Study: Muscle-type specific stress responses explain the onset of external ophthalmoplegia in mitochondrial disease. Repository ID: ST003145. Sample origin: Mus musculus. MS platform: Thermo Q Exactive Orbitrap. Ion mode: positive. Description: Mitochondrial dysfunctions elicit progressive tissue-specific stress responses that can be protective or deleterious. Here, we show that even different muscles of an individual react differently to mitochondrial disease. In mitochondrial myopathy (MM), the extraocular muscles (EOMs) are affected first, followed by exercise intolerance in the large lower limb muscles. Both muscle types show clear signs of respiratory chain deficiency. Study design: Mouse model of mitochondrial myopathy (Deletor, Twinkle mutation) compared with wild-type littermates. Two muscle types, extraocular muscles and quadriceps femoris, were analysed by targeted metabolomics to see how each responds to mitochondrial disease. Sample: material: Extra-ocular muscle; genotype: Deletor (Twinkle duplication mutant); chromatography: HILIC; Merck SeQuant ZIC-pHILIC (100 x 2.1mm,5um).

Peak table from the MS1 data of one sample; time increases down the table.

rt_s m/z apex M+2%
152 284.170 8.0e5 -
152 288.290 7.9e5 -
152 262.201 7.3e5 -
152 234.170 6.7e5 -
152 222.149 6.6e5 -
152 358.368 5.0e5 -
153 187.133 1.9e6 -
153 213.112 1.7e6 -
153 242.175 8.1e5 -
153 352.197 6.5e5 -
153 203.147 6.0e5 -
153 433.284 5.9e5 -
153 163.148 4.8e5 -
153 281.196 4.5e5 -
153 306.155 4.3e5 -
153 250.165 4.2e5 -
153 331.175 3.3e5 -
153 341.305 2.9e5 -
155 199.097 2.0e6 -
155 278.186 1.9e6 -
155 198.185 1.5e6 -
155 270.191 1.5e6 -
155 319.259 8.8e5 -
155 248.186 8.6e5 -
155 257.222 7.7e5 -
155 314.217 6.4e5 -
155 280.167 6.4e5 -
155 135.080 5.9e5 -
155 236.074 5.8e5 -
155 149.096 5.4e5 -
155 334.186 5.1e5 -
155 177.149 4.7e5 -
155 170.081 4.6e5 -
155 257.138 4.5e5 -
155 521.336 4.3e5 -
155 115.075 4.1e5 -
155 127.112 4.0e5 -
155 534.312 3.7e5 -
155 177.091 3.4e5 -
156 234.134 1.7e6 -
156 169.122 1.6e6 -
156 237.170 1.6e6 -
156 200.165 1.3e6 -
156 227.212 1.2e6 -
156 165.127 8.6e5 -
156 264.181 8.4e5 -
156 208.154 8.4e5 -
156 298.186 8.4e5 -
156 199.169 8.0e5 -
156 193.122 7.8e5 -
156 185.154 7.3e5 -
156 217.144 6.1e5 -
156 245.175 6.1e5 -
156 210.126 5.3e5 -
156 208.133 5.0e5 -
156 195.102 4.8e5 -
156 276.144 4.8e5 -
156 240.196 4.0e5 -
156 161.096 2.9e5 -
157 202.107 1.9e6 -
157 240.144 1.7e6 -
157 191.128 1.3e6 -
157 157.086 1.3e6 -
157 265.165 1.2e6 -
157 336.202 1.0e6 -
157 284.207 5.1e5 -
157 343.186 5.1e5 -
157 87.044 4.4e5 -
157 330.336 3.9e5 -
158 151.112 5.6e5 -
158 123.117 4.8e5 -
158 343.259 4.3e5 -
158 131.086 4.1e5 -
158 490.286 4.0e5 -
158 167.143 3.5e5 -
159 288.093 8.6e5 -
159 133.101 7.2e5 -
159 311.233 4.7e5 -
160 254.160 1.8e6 -
160 207.102 9.8e5 -
160 139.075 8.7e5 -
160 237.133 5.6e5 -
160 370.295 3.8e5 -
162 292.175 2.1e6 -
162 223.154 1.9e6 -
162 302.305 1.6e6 -
162 217.107 1.4e6 -
162 117.091 1.3e6 -
162 171.149 1.2e6 -
162 268.176 1.2e6 -
162 59.049 1.2e6 -
162 226.165 1.2e6 -
162 231.170 1.1e6 -
162 252.144 9.9e5 -
162 109.101 7.9e5 -
162 179.107 7.3e5 -
162 182.154 7.0e5 -
162 327.201 6.9e5 -
162 203.128 6.9e5 -
162 175.133 6.8e5 -
162 322.186 6.4e5 -
162 218.175 5.2e5 -
162 271.178 5.1e5 -
162 200.201 4.3e5 -
162 180.138 4.2e5 -
163 238.120 2.1e6 -
163 155.107 2.1e6 -
163 173.117 1.9e6 -
163 179.091 1.4e6 -
163 190.144 1.0e6 -
163 225.112 9.5e5 -
163 186.149 9.1e5 -
163 260.149 8.6e5 -
163 253.164 7.6e5 -
163 446.259 7.1e5 -
163 278.687 6.8e5 -
163 230.248 6.6e5 -
163 149.117 6.3e5 -
163 410.239 6.0e5 -
163 191.164 4.7e5 -
163 213.102 4.4e5 -
163 267.180 4.3e5 -
163 150.091 4.0e5 -
163 118.065 3.2e5 -
163 147.080 3.2e5 -
164 196.118 1.7e6 -
164 146.118 7.8e5 -
164 303.192 4.1e5 -
164 113.096 3.6e5 -
164 306.264 3.4e5 -
164 232.112 3.4e5 -
164 278.160 3.3e5 -
164 240.180 3.1e5 -
165 174.157 1.0e6 -
165 171.138 9.2e5 -
165 194.118 7.2e5 -
165 182.081 5.8e5 -
165 172.170 4.8e5 -
165 303.308 4.2e5 -
165 167.070 4.2e5 -
166 142.122 1.8e6 -
166 206.175 1.6e6 -
166 167.118 1.2e6 -
166 182.139 1.2e6 -
166 174.143 8.4e5 -
166 122.096 5.4e5 -
166 139.112 5.4e5 -
166 635.448 4.6e5 -
166 320.170 2.6e5 -
167 210.134 1.3e6 -
167 292.212 1.3e6 -
167 180.102 9.6e5 -
167 140.107 7.1e5 -
167 235.118 7.0e5 -
167 243.123 5.8e5 -
167 160.097 5.7e5 -
167 343.295 5.1e5 -
167 157.122 5.1e5 -
167 221.113 5.1e5 -
167 350.181 5.1e5 -
167 342.264 4.6e5 -
167 181.086 4.5e5 -
167 196.170 3.7e5 -
169 402.233 9.4e5 -
169 129.127 8.0e5 -
169 464.285 5.7e5 -
169 107.070 5.6e5 -
169 308.170 4.9e5 -
169 170.154 4.9e5 -
169 401.177 3.9e5 -
169 212.128 3.6e5 -
170 179.128 1.7e6 -
170 233.005 1.5e6 -
170 137.096 1.5e6 -
170 198.149 1.1e6 -
170 152.107 1.1e6 -
170 130.123 7.1e5 -
170 238.144 6.2e5 -
170 196.133 4.9e5 -
170 214.144 4.9e5 -
170 58.065 4.8e5 -
170 124.087 4.5e5 -
170 176.153 4.0e5 -
170 289.176 3.7e5 -
170 253.155 3.4e5 -
171 248.141 1.1e6 -
171 229.107 7.9e5 -
171 73.065 7.7e5 -
171 439.230 6.6e5 -
171 228.159 6.6e5 -
171 361.197 6.6e5 -
171 91.075 6.0e5 -
171 196.154 5.9e5 -
171 199.108 4.4e5 -
171 260.259 4.1e5 -
171 294.155 3.0e5 -
172 159.102 1.2e6 -
172 238.157 1.1e6 -
172 220.154 1.0e6 -
172 156.102 9.5e5 -
172 316.248 8.2e5 -
172 211.097 7.5e5 -
172 268.139 6.4e5 -
172 222.134 6.0e5 -
172 278.233 5.2e5 -
172 121.101 4.9e5 -
172 103.075 4.4e5 -
172 248.222 3.9e5 -
172 386.290 3.6e5 -
172 218.102 3.2e5 -
173 358.207 2.0e6 -
173 193.157 2.0e6 -
173 177.112 2.0e6 -
173 138.091 1.9e6 -
173 166.086 1.7e6 -
173 296.170 1.7e6 -
173 152.084 1.6e6 -
173 207.123 1.4e6 -
173 290.233 1.4e6 -
173 143.107 1.3e6 -
173 123.080 1.3e6 -
173 356.183 1.3e6 -
173 548.202 1.2e6 -
173 232.118 1.2e6 -
173 153.091 1.1e6 -
173 224.149 1.1e6 -
173 59.049 1.0e6 -
173 203.139 1.0e6 -
173 145.086 9.6e5 -
173 184.133 9.0e5 -
173 217.155 7.5e5 -
173 152.071 7.4e5 -
173 238.129 7.3e5 -
173 196.097 7.2e5 -
173 236.149 7.2e5 -
173 215.092 7.0e5 -
173 384.274 6.8e5 -
173 154.081 6.6e5 -
173 240.180 6.4e5 -
173 134.073 5.9e5 -
173 314.233 5.7e5 -
173 197.081 5.6e5 -
173 125.096 5.2e5 -
173 304.212 5.1e5 -
173 201.123 4.7e5 -
173 164.107 4.4e5 -
173 352.196 4.3e5 -
173 198.112 4.0e5 -
173 205.107 3.8e5 -
173 584.246 3.8e5 -
173 250.129 3.8e5 -
173 248.113 3.2e5 -
173 145.122 2.4e5 -
174 253.128 2.0e6 -
174 127.075 1.5e6 -
174 137.060 1.3e6 -
174 229.155 1.3e6 -
174 152.128 1.3e6 -
174 168.102 1.2e6 -
174 200.128 1.1e6 -
174 215.139 1.0e6 -
174 116.107 9.6e5 -
174 95.086 8.5e5 -
174 81.070 8.5e5 -
174 288.217 8.4e5 -
174 85.065 7.8e5 -
174 185.092 7.5e5 -
174 185.081 7.2e5 -
174 189.112 6.3e5 -
174 366.167 6.0e5 -
174 206.102 5.9e5 -
174 332.243 5.2e5 -
174 185.129 5.0e5 -
174 210.113 4.6e5 -
174 131.070 4.6e5 -
174 154.086 3.9e5 -
174 162.112 3.5e5 -
174 440.204 3.2e5 -
174 206.139 3.1e5 -
174 184.097 3.0e5 -
176 186.112 2.1e6 -
176 89.060 2.0e6 -
176 192.170 1.9e6 -
176 221.170 1.8e6 -
176 174.113 1.7e6 -
176 129.091 1.3e6 -
176 124.076 8.8e5 -
176 131.082 8.1e5 -
176 144.102 8.0e5 -
176 143.070 4.8e5 -
176 182.118 4.8e5 -
176 378.071 4.7e5 -
176 111.080 3.8e5 -
176 189.123 2.6e5 -
176 147.065 2.4e5 -
177 172.097 4.0e5 -
177 227.175 2.5e5 -
178 251.149 4.6e5 -
178 129.110 4.4e5 -
178 175.096 3.4e5 -
178 376.342 2.6e5 -
178 148.043 2.4e5 -
178 213.103 2.2e5 -
179 209.102 2.1e6 -
179 93.055 7.9e5 -
179 180.069 5.8e5 -
179 320.096 2.2e5 -
179 141.055 2.0e5 -
179 322.186 1.7e5 -
179 259.154 1.7e5 -
180 71.049 2.0e5 -
180 210.185 1.8e5 -
181 135.102 1.3e6 -
183 343.172 1.3e6 11
183 115.095 3.8e5 -
183 383.399 2.7e5 -
183 153.127 2.1e5 -
183 130.050 1.7e5 -
183 402.233 1.7e5 -
183 123.057 1.3e5 -
184 322.141 1.0e6 -
184 336.070 3.1e5 -
184 336.157 3.0e5 -
184 139.123 2.3e5 -
184 140.143 1.6e5 -
184 97.065 1.5e5 -
184 264.180 1.3e5 -
185 226.084 1.2e6 -
185 132.102 8.1e5 -
185 401.177 5.6e5 -
185 139.018 4.2e5 -
185 224.186 2.3e5 -
185 203.091 1.6e5 -
185 140.071 1.5e5 -
185 187.108 1.4e5 -
185 105.055 1.3e5 -
186 102.091 1.7e6 -
186 194.085 1.1e6 -
186 81.045 9.6e5 -
186 176.092 8.7e5 -
186 112.087 8.0e5 -
186 110.060 8.0e5 -
186 97.040 7.2e5 -
186 90.055 7.0e5 -
186 110.096 5.6e5 -
186 72.081 5.5e5 -
186 86.060 5.1e5 -
186 60.056 5.1e5 -
186 116.071 5.0e5 -
186 70.065 4.4e5 -
186 82.065 4.3e5 -
186 159.065 4.2e5 -
186 150.113 3.9e5 -
186 113.107 3.5e5 -
186 99.044 3.3e5 -
186 146.980 3.0e5 -
186 146.060 2.8e5 -
186 117.102 2.8e5 -
186 123.081 2.8e5 -
186 87.080 2.5e5 -
186 106.086 2.3e5 -
186 95.060 2.2e5 -
186 105.091 2.1e5 -
186 170.154 2.1e5 -
186 64.016 2.0e5 -
186 149.023 1.9e5 -
186 253.155 1.8e5 -
186 145.097 1.7e5 -
186 144.066 1.7e5 -
186 142.094 1.6e5 -
186 172.170 1.5e5 -
186 306.264 1.4e5 -
187 223.056 7.4e5 -
187 160.076 5.1e5 -
187 148.060 3.7e5 -
187 67.029 2.1e5 -
187 257.134 2.1e5 -
187 56.013 1.8e5 -
188 290.196 1.2e5 -
189 254.115 3.6e5 -
189 134.081 2.7e5 -
189 148.076 1.4e5 -
191 119.090 1.3e6 -
191 158.154 5.6e5 -
191 136.022 4.0e5 -
191 138.066 3.8e5 -
191 123.040 2.6e5 -
191 183.030 2.5e5 -
191 205.143 2.0e5 -
191 118.082 1.9e5 -
191 149.081 1.7e5 -
191 115.123 1.6e5 -
191 225.148 1.3e5 -
191 197.154 1.1e5 -
192 59.061 1.4e6 -
192 298.097 3.4e5 -
192 247.173 1.6e5 -
192 262.129 1.5e5 -
193 139.050 1.8e5 -
193 144.138 1.0e5 -
